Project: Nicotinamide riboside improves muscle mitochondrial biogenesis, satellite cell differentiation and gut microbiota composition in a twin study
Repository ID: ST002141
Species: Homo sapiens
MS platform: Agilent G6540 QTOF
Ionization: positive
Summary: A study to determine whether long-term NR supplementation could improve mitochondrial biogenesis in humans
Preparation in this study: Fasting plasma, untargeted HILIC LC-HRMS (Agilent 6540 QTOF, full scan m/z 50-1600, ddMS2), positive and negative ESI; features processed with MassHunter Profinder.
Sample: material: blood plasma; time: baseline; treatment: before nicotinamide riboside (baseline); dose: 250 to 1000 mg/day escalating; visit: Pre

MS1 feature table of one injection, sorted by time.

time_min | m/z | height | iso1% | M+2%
5.73 | 180.102 | 3.8e2 | - | -
5.74 | 237.233 | 5.8e2 | - | -
5.74 | 522.357 | 5.1e2 | - | -
5.74 | 115.075 | 4.2e2 | - | -
5.75 | 203.103 | 6.0e2 | - | -
5.75 | 272.232 | 3.9e2 | - | -
5.75 | 297.240 | 3.8e2 | - | -
5.76 | 296.216 | 7.2e2 | - | -
5.76 | 222.149 | 6.8e2 | - | -
5.76 | 709.514 | 6.1e2 | - | -
5.76 | 141.100 | 5.9e2 | - | -
5.76 | 234.147 | 5.5e2 | - | -
5.76 | 593.318 | 5.4e2 | - | -
5.76 | 242.222 | 4.3e2 | - | -
5.76 | 378.329 | 3.8e2 | - | -
5.76 | 384.402 | 3.8e2 | - | -
5.77 | 243.288 | 6.4e2 | - | -
5.77 | 274.276 | 4.8e2 | - | -
5.77 | 282.278 | 4.7e2 | - | -
5.77 | 298.222 | 4.5e2 | - | -
5.77 | 435.320 | 4.1e2 | - | -
5.78 | 311.056 | 7.9e2 | - | -
5.78 | 188.164 | 5.5e2 | - | -
5.78 | 558.429 | 4.7e2 | - | -
5.78 | 566.568 | 4.3e2 | - | -
5.79 | 129.066 | 7.8e2 | - | -
5.79 | 272.258 | 5.6e2 | - | -
5.79 | 576.323 | 5.2e2 | - | -
5.79 | 384.294 | 4.8e2 | - | -
5.79 | 363.310 | 4.6e2 | - | -
5.80 | 300.201 | 6.5e2 | - | -
5.80 | 201.105 | 5.3e2 | - | -
5.80 | 266.221 | 5.1e2 | - | -
5.80 | 354.338 | 5.1e2 | - | -
5.80 | 234.152 | 3.7e2 | - | -
5.81 | 104.958 | 6.2e2 | - | -
5.81 | 453.397 | 5.8e2 | - | -
5.81 | 282.906 | 4.7e2 | - | -
5.81 | 256.228 | 4.1e2 | - | -
5.82 | 209.134 | 7.6e2 | - | -
5.82 | 419.058 | 6.1e2 | - | -
5.82 | 252.187 | 6.0e2 | - | -
5.82 | 428.382 | 4.7e2 | - | -
5.82 | 164.127 | 3.6e2 | - | -
5.83 | 312.325 | 6.9e2 | - | -
5.83 | 133.075 | 5.7e2 | - | -
5.83 | 238.170 | 5.0e2 | - | -
5.83 | 493.225 | 4.9e2 | - | -
5.83 | 252.159 | 4.2e2 | - | -
5.83 | 377.324 | 4.0e2 | - | -
5.84 | 372.344 | 5.0e2 | - | -
5.84 | 786.601 | 5.0e2 | - | -
5.84 | 750.554 | 4.4e2 | - | -
5.84 | 272.254 | 3.6e2 | - | -
5.85 | 284.331 | 7.2e2 | - | -
5.85 | 101.059 | 4.9e2 | - | -
5.85 | 709.506 | 4.9e2 | - | -
5.85 | 794.647 | 4.0e2 | - | -
5.86 | 166.087 | 7.9e2 | - | -
5.86 | 137.069 | 4.4e2 | - | -
5.86 | 271.917 | 3.7e2 | - | -
5.87 | 276.195 | 7.7e2 | - | -
5.87 | 127.086 | 7.1e2 | - | -
5.87 | 245.062 | 6.2e2 | - | -
5.87 | 513.418 | 6.2e2 | - | -
5.87 | 196.125 | 5.9e2 | - | -
5.87 | 203.063 | 5.0e2 | - | -
5.87 | 490.373 | 4.0e2 | - | -
5.87 | 228.231 | 3.9e2 | - | -
5.87 | 155.114 | 3.7e2 | - | -
5.88 | 211.146 | 4.3e2 | - | -
5.88 | 153.103 | 4.2e2 | - | -
5.88 | 484.445 | 3.6e2 | - | -
5.89 | 188.163 | 5.9e2 | - | -
5.89 | 284.207 | 4.8e2 | - | -
5.89 | 522.354 | 4.5e2 | - | -
5.89 | 601.472 | 4.2e2 | - | -
5.90 | 586.460 | 6.5e2 | - | -
5.90 | 195.185 | 5.6e2 | - | -
5.90 | 185.127 | 4.5e2 | - | -
5.90 | 409.374 | 3.7e2 | - | -
5.91 | 183.112 | 7.6e2 | - | -
5.91 | 300.202 | 6.3e2 | - | -
5.91 | 243.288 | 5.3e2 | - | -
5.91 | 571.454 | 4.6e2 | - | -
5.91 | 132.074 | 4.4e2 | - | -
5.92 | 530.404 | 7.4e2 | - | -
5.92 | 158.155 | 7.1e2 | - | -
5.93 | 308.293 | 7.6e2 | - | -
5.93 | 663.500 | 7.5e2 | - | -
5.93 | 141.103 | 6.9e2 | - | -
5.93 | 343.294 | 4.6e2 | - | -
5.93 | 702.540 | 4.6e2 | - | -
5.93 | 120.982 | 4.5e2 | - | -
5.93 | 709.515 | 4.5e2 | - | -
5.93 | 557.441 | 3.7e2 | - | -
5.93 | 143.153 | 3.6e2 | - | -
5.94 | 322.284 | 5.8e2 | - | -
5.94 | 152.117 | 4.6e2 | - | -
5.94 | 199.630 | 3.8e2 | - | -
